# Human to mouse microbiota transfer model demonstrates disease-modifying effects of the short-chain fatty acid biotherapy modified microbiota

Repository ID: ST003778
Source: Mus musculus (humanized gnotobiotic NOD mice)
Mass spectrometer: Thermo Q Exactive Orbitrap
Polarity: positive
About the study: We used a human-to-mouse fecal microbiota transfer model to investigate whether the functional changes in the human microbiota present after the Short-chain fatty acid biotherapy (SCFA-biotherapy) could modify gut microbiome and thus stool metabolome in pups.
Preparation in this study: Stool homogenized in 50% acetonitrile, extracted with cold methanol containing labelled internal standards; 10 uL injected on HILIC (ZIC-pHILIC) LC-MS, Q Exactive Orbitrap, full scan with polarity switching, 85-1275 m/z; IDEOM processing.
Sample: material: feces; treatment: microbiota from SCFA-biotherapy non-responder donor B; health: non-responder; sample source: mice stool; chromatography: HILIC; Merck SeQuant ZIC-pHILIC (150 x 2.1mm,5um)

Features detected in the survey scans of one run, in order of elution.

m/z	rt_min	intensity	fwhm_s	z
166.1097	9.89	1.4e6	11	-
166.0608	9.89	1.1e6	6	-
331.1002	9.89	1.0e6	34	-
277.1172	9.91	2.6e6	22	-
161.0925	9.91	1.3e6	15	-
129.1049	9.92	4.2e6	14	-
222.0975	9.92	2.2e6	29	-
468.2597	9.92	1.9e6	15	-
208.0834	9.92	1.7e6	15	-
421.3070	9.92	1.3e6	31	-
401.1652	9.92	1.1e6	38	-
261.1450	9.92	1.1e6	17	-
167.0377	9.92	1.0e6	25	-
240.1091	9.94	2.7e6	25	-
383.1816	9.94	1.7e6	42	-
341.2632	9.94	1.6e6	62	-
118.0653	9.94	1.5e6	19	-
149.0601	9.94	1.4e6	18	-
423.1783	9.94	1.2e6	22	-
270.1100	9.95	2.8e6	20	-
103.0544	9.95	1.6e6	15	-
282.1339	9.97	2.0e6	22	-
381.1660	9.97	1.9e6	27	-
379.1938	9.97	1.4e6	14	-
268.1391	9.98	5.0e6	12	-
206.0664	9.98	4.1e6	14	-
167.0824	9.98	3.4e6	12	-
309.1812	9.98	3.1e6	20	-
238.1278	9.98	1.9e6	15	-
229.1438	9.98	1.4e6	9	-
257.1247	9.98	1.3e6	15	-
166.1015	9.98	1.3e6	5	-
207.0799	9.98	1.2e6	21	-
111.0555	9.98	1.1e6	7	-
401.2034	9.98	1.1e6	5	-
126.0665	10.00	3.3e6	12	-
354.1668	10.00	1.5e6	26	-
444.1866	10.00	1.4e6	24	-
362.1809	10.00	1.3e6	32	-
302.1567	10.00	1.3e6	14	-
390.1364	10.00	1.1e6	9	-
148.1125	10.00	1.1e6	14	-
247.1544	10.00	1.1e6	7	-
211.1336	10.00	1.0e6	8	-
318.1546	10.00	9.9e5	11	-
426.2241	10.01	3.9e6	28	-
175.1235	10.01	2.3e6	15	-
325.1395	10.01	1.6e6	24	-
129.0549	10.01	1.4e6	16	-
359.2658	10.01	1.3e6	20	-
392.1553	10.01	1.1e6	43	-
190.0983	10.03	2.8e6	14	-
358.1632	10.03	2.7e6	37	-
183.0771	10.03	1.9e6	28	-
234.1533	10.03	1.4e6	15	-
222.1133	10.03	1.2e6	16	-
390.1767	10.03	1.1e6	23	-
204.0504	10.04	2.5e6	6	-
319.1508	10.04	2.1e6	49	-
331.1502	10.04	1.9e6	60	-
257.1504	10.04	1.8e6	16	-
367.1647	10.04	1.8e6	23	-
395.1826	10.04	1.5e6	19	-
284.1238	10.04	1.2e6	9	-
452.1654	10.04	1.2e6	20	-
209.1290	10.04	1.2e6	23	-
217.1554	10.04	1.1e6	12	-
227.0919	10.04	1.0e6	15	-
145.0499	10.04	9.9e5	11	-
238.0939	10.06	4.2e6	18	-
186.1130	10.06	2.2e6	15	-
355.1867	10.06	1.4e6	102	-
252.9759	10.06	1.3e6	15	-
331.1001	10.06	1.1e6	10	-
239.1394	10.07	2.6e6	16	-
359.1605	10.07	1.6e6	24	-
266.1023	10.07	1.1e6	41	-
263.1026	10.07	1.0e6	18	-
230.9939	10.09	1.5e6	15	-
404.1559	10.09	1.4e6	13	-
356.0752	10.09	1.0e6	9	-
251.1398	10.09	1.0e6	11	-
300.1577	10.10	2.2e6	12	-
266.1245	10.10	2.0e6	29	-
172.1087	10.10	1.4e6	16	-
329.1465	10.10	1.3e6	16	-
211.0706	10.10	1.1e6	19	-
124.0396	10.10	9.8e5	19	-
281.1119	10.12	4.3e6	19	-
260.1497	10.12	4.2e6	45	-
304.1659	10.12	4.1e6	23	-
243.0874	10.12	3.8e6	34	-
268.0815	10.12	1.4e6	98	-
385.1614	10.12	1.1e6	9	-
137.0647	10.12	9.9e5	8	-
195.0878	10.13	2.3e6	13	-
273.1169	10.13	1.8e6	37	-
415.1799	10.13	1.6e6	46	-
137.0272	10.13	1.1e6	5	-
450.1616	10.13	1.0e6	5	-
283.1419	10.13	1.0e6	6	-
383.1454	10.13	1.0e6	18	-
238.1549	10.13	1.0e6	11	-
159.0280	10.15	4.6e6	15	-
224.1144	10.15	3.4e6	20	-
294.1201	10.15	2.0e6	35	-
282.0986	10.15	1.8e6	20	-
541.3397	10.16	3.3e6	45	-
337.1389	10.16	3.2e6	35	-
313.1392	10.16	2.3e6	76	-
241.1184	10.16	2.3e6	27	-
200.1289	10.16	1.8e6	15	-
233.0662	10.16	1.4e6	24	-
302.1571	10.16	1.2e6	7	-
362.1431	10.16	1.2e6	7	-
201.1237	10.16	1.0e6	7	-
198.1134	10.16	1.0e6	37	-
160.0608	10.18	2.5e6	15	-
138.0433	10.18	2.5e6	11	-
386.1438	10.18	1.0e6	15	-
114.0664	10.19	5.4e6	15	-
307.1321	10.19	4.9e6	14	-
279.1711	10.19	1.5e6	25	-
350.1828	10.19	1.3e6	20	-
113.0477	10.19	9.9e5	7	-
216.1347	10.21	2.1e6	16	-
199.1083	10.21	1.5e6	23	-
141.1138	10.21	1.4e6	100	-
414.2026	10.21	1.2e6	17	-
387.1915	10.21	1.2e6	15	-
406.1830	10.22	4.4e6	28	1
283.1284	10.22	2.6e6	54	-
194.0818	10.24	5.4e6	31	-
364.1365	10.24	3.7e6	11	-
208.0972	10.24	2.3e6	19	-
226.1188	10.24	1.8e6	18	-
269.1501	10.24	1.2e6	11	-
266.1868	10.24	1.2e6	21	-
314.1598	10.25	3.3e6	65	-
274.0926	10.25	3.0e6	47	-
142.0502	10.25	2.4e6	36	-
250.0804	10.25	1.8e6	15	-
151.0969	10.25	1.3e6	18	-
244.1297	10.27	3.8e6	24	-
375.1762	10.29	3.8e6	15	-
306.1553	10.29	3.0e6	21	-
258.1454	10.29	2.8e6	21	-
453.1597	10.29	2.2e6	16	-
204.1590	10.29	2.0e6	11	-
430.1804	10.29	2.0e6	16	-
348.1293	10.29	1.4e6	38	-
204.0447	10.29	1.3e6	11	-
181.0973	10.29	1.0e6	14	-
97.9914	10.29	1.0e6	15	-
222.0880	10.30	2.7e6	25	-
204.1193	10.30	2.7e6	7	-
204.1466	10.30	1.3e6	24	-
178.0615	10.32	3.9e6	15	-
431.1793	10.32	3.2e6	15	1
399.0841	10.32	1.9e6	13	-
184.1085	10.32	1.8e6	19	-
542.3431	10.32	1.4e6	40	-
255.1078	10.32	1.2e6	43	-
154.0500	10.32	1.2e6	6	-
114.0551	10.33	3.8e6	45	-
218.0928	10.33	2.7e6	18	-
204.1676	10.33	2.0e6	10	-
377.1018	10.33	1.3e6	10	-
306.1820	10.33	1.2e6	23	-
110.0602	10.33	1.1e6	26	-
491.2510	10.33	1.1e6	20	-
212.1041	10.35	2.8e6	17	-
196.0046	10.35	2.0e6	15	-
218.0485	10.35	1.8e6	22	-
206.0452	10.35	1.8e6	17	-
199.0717	10.35	1.5e6	22	-
364.1586	10.35	1.2e6	30	-
219.0873	10.35	1.1e6	14	-
266.1751	10.35	1.1e6	27	-
318.1670	10.36	4.4e6	14	-
309.1448	10.36	3.7e6	21	-
396.1287	10.36	1.2e6	9	-
447.2161	10.36	1.1e6	14	-
454.1933	10.36	1.0e6	15	-
115.0867	10.38	4.3e6	15	-
198.1134	10.38	9.9e5	12	-
353.1540	10.39	1.4e6	15	-
321.1070	10.39	1.4e6	18	-
209.1290	10.39	1.3e6	18	-
165.0762	10.39	1.2e6	16	-
465.1978	10.39	1.2e6	17	-
256.0818	10.39	9.8e5	10	-
167.5995	10.41	3.4e6	13	-
304.1201	10.41	2.3e6	18	-
320.1441	10.41	1.5e6	5	-
528.2398	10.41	1.3e6	10	-
354.1650	10.41	1.2e6	8	-
257.1248	10.41	1.1e6	10	-
245.1500	10.41	1.1e6	35	-
286.1412	10.42	5.5e6	21	-
294.0959	10.42	2.1e6	33	-
305.1176	10.42	1.5e6	11	-
314.1382	10.42	1.3e6	12	-
346.1629	10.42	1.2e6	9	-
155.0454	10.42	1.2e6	11	-
192.0664	10.42	1.0e6	7	-
246.1083	10.42	9.9e5	7	-
387.1076	10.44	2.0e6	16	-
243.6560	10.44	2.0e6	10	-
341.2626	10.44	1.8e6	25	-
334.1917	10.44	1.7e6	16	-
317.1716	10.44	1.6e6	41	-
304.1032	10.44	1.2e6	15	-
178.1081	10.44	1.1e6	10	-
215.1394	10.44	1.1e6	11	-
219.0973	10.44	9.9e5	38	-
260.1610	10.45	5.3e6	15	-
340.1248	10.45	2.8e6	30	-
232.1295	10.45	2.0e6	23	-
300.1277	10.47	1.6e6	14	-
483.2478	10.47	1.6e6	24	-
486.3044	10.47	1.6e6	17	-
326.1830	10.47	1.4e6	8	-
289.1184	10.47	1.3e6	5	-
379.1743	10.47	1.1e6	15	-
188.1035	10.48	2.7e6	28	-
221.0927	10.48	2.0e6	19	-
370.1615	10.48	2.0e6	10	-
391.1864	10.48	1.4e6	20	-
180.0658	10.48	1.4e6	29	-
343.2026	10.48	1.3e6	14	-
250.0728	10.48	1.2e6	11	-
303.1220	10.48	1.2e6	20	-
179.1069	10.48	1.0e6	29	-
285.1081	10.50	5.0e6	17	-
341.1689	10.50	5.0e6	14	1
323.1242	10.50	2.8e6	35	-
344.1456	10.50	2.0e6	16	-
169.0694	10.50	1.8e6	16	-
321.1444	10.50	1.6e6	60	-
92.1103	10.50	1.5e6	19	-
358.1121	10.50	1.5e6	23	-
189.1239	10.50	1.4e6	14	-
401.1670	10.50	1.3e6	32	-
385.1614	10.50	1.1e6	7	-
303.1388	10.50	1.1e6	7	-
398.2042	10.51	4.7e6	19	1
251.1031	10.51	4.0e6	34	-
434.2753	10.51	1.6e6	25	-
226.0923	10.51	1.6e6	8	-
165.1027	10.51	1.5e6	21	-
349.1394	10.51	1.1e6	8	-
219.1343	10.51	1.1e6	12	-
186.1042	10.51	9.9e5	7	-
204.0498	10.53	5.0e6	12	-
203.0560	10.53	1.7e6	22	-
410.2014	10.53	1.2e6	15	-
353.1342	10.53	1.1e6	113	-
256.0933	10.53	1.1e6	14	-
242.0428	10.54	3.8e6	37	-
322.1400	10.54	3.0e6	30	-
356.1477	10.54	9.8e5	22	-
268.1179	10.56	4.5e6	31	-
221.1136	10.56	4.2e6	31	-
368.1339	10.56	2.5e6	22	-
456.2079	10.56	1.5e6	22	-
220.0826	10.56	1.3e6	36	-
142.0865	10.56	1.2e6	15	-
162.1129	10.57	4.9e6	22	-
359.1579	10.57	2.1e6	17	-
504.1696	10.57	1.9e6	25	-
158.0816	10.59	5.4e6	22	-
347.0954	10.59	4.8e6	21	-
364.1720	10.59	3.7e6	12	-
449.2324	10.59	3.6e6	13	1
475.1930	10.59	1.4e6	20	-
196.6004	10.59	1.1e6	10	-
369.1309	10.59	1.0e6	11	-
236.1031	10.60	3.2e6	15	-
228.0741	10.60	3.0e6	18	-
248.0510	10.60	2.6e6	17	-
556.1668	10.60	2.0e6	42	-
437.2407	10.60	1.9e6	15	-
355.2232	10.60	1.9e6	19	-
152.0711	10.60	1.5e6	23	-
209.0924	10.60	1.1e6	8	-
372.0750	10.62	1.9e6	14	-
343.1444	10.62	1.9e6	16	-
334.1498	10.62	1.0e6	14	-
326.1454	10.63	4.0e6	20	-
156.0771	10.63	3.4e6	16	-
123.0555	10.63	2.1e6	15	-
366.1399	10.63	2.0e6	42	-
294.1087	10.63	1.8e6	15	-
373.2553	10.63	1.1e6	17	-
230.0842	10.63	9.9e5	6	-
213.0779	10.65	4.8e6	21	-
197.0925	10.65	2.0e6	25	-
323.1436	10.65	1.4e6	44	-
354.1666	10.65	1.4e6	13	-
238.1291	10.65	1.4e6	28	-
210.1133	10.65	1.3e6	19	-
223.1082	10.66	1.3e6	43	-
245.1132	10.68	4.1e6	27	-
433.1225	10.68	3.9e6	7	1
175.1083	10.68	3.2e6	18	-
286.1745	10.68	1.2e6	9	-
268.1405	10.68	9.9e5	19	-
164.0922	10.69	3.7e6	21	-
208.0967	10.69	3.2e6	5	-
146.0815	10.69	2.6e6	18	-
246.1453	10.69	2.4e6	18	-
266.1135	10.69	2.4e6	17	-
146.0717	10.69	2.0e6	27	-
333.1341	10.69	1.9e6	13	-
263.1323	10.69	1.3e6	31	-
382.1982	10.69	1.2e6	71	-
305.1349	10.69	1.1e6	12	-
249.1485	10.71	2.4e6	10	-
206.0665	10.71	2.0e6	15	-
382.1619	10.71	1.7e6	26	-
263.1029	10.71	1.3e6	24	-
267.0967	10.71	1.0e6	40	-
225.0876	10.71	1.0e6	17	-
267.1595	10.72	4.7e6	14	1
240.0981	10.72	2.0e6	19	-
115.0756	10.72	1.8e6	8	-
291.1556	10.72	1.8e6	27	-
329.1344	10.72	1.6e6	33	-
298.0908	10.72	1.3e6	33	-
250.1423	10.72	1.0e6	9	-
208.1179	10.74	5.5e6	15	-
285.1702	10.74	4.1e6	14	-
186.1131	10.74	3.5e6	16	-
221.1539	10.74	3.2e6	10	-
119.0858	10.74	2.3e6	14	-
211.0698	10.74	1.8e6	19	-
144.0447	10.74	1.6e6	14	-
310.1284	10.74	1.2e6	13	-
192.0663	10.74	1.2e6	10	-
277.0921	10.74	1.1e6	19	-
208.0405	10.75	4.3e6	13	-
217.0981	10.75	3.6e6	17	-
159.1174	10.75	2.6e6	12	-
325.1627	10.75	2.3e6	15	-
220.1085	10.75	2.2e6	16	-
379.1735	10.75	1.6e6	17	-
233.1133	10.75	1.4e6	13	-
341.1319	10.75	1.3e6	36	-
256.1399	10.75	1.2e6	21	-
252.0249	10.77	3.3e6	15	-
300.1203	10.77	3.0e6	22	-
383.1820	10.77	1.6e6	39	-
532.2169	10.77	1.4e6	11	-
196.1184	10.77	1.0e6	11	-
196.0720	10.79	2.4e6	18	-
134.0603	10.79	1.8e6	15	-
415.1160	10.79	1.5e6	7	-
246.0168	10.79	1.4e6	11	-
188.1287	10.79	1.4e6	32	-
351.1553	10.79	1.0e6	21	-
451.1333	10.79	1.0e6	10	-
261.0966	10.80	4.3e6	30	-
214.0715	10.80	2.7e6	29	-
187.0584	10.80	2.2e6	18	-
271.0814	10.80	2.1e6	21	-
454.2388	10.80	1.7e6	16	-
116.0496	10.80	1.2e6	13	-
336.1920	10.80	1.2e6	23	-
459.0779	10.80	1.1e6	5	-
200.1032	10.80	1.0e6	13	-
254.1383	10.82	3.5e6	15	-
291.1278	10.82	1.8e6	11	-
292.0735	10.82	1.4e6	14	-
397.1624	10.82	1.3e6	84	-
234.0879	10.82	1.1e6	11	-
208.0447	10.83	4.2e6	10	-
191.0540	10.83	3.2e6	15	-
167.0821	10.83	2.6e6	14	-
214.1191	10.83	1.8e6	25	-
508.1437	10.83	1.3e6	15	-
284.1613	10.83	1.1e6	15	-
401.1690	10.83	1.0e6	6	-
208.0817	10.85	4.2e6	17	-
175.0795	10.85	4.1e6	17	-
232.0820	10.85	3.1e6	17	-
342.1560	10.85	2.7e6	24	-
498.1243	10.85	2.2e6	11	-
392.1562	10.85	2.0e6	41	-
349.1520	10.85	2.0e6	13	-
244.1549	10.85	1.9e6	15	-
299.1602	10.86	1.4e6	35	-
354.1176	10.86	1.4e6	21	-
227.1283	10.88	3.4e6	16	-
288.1436	10.88	3.1e6	18	-
290.0866	10.88	2.2e6	15	-
165.0762	10.88	1.6e6	15	-
138.0435	10.88	1.2e6	14	-
222.0877	10.88	1.1e6	33	-
131.0899	10.89	2.8e6	15	-
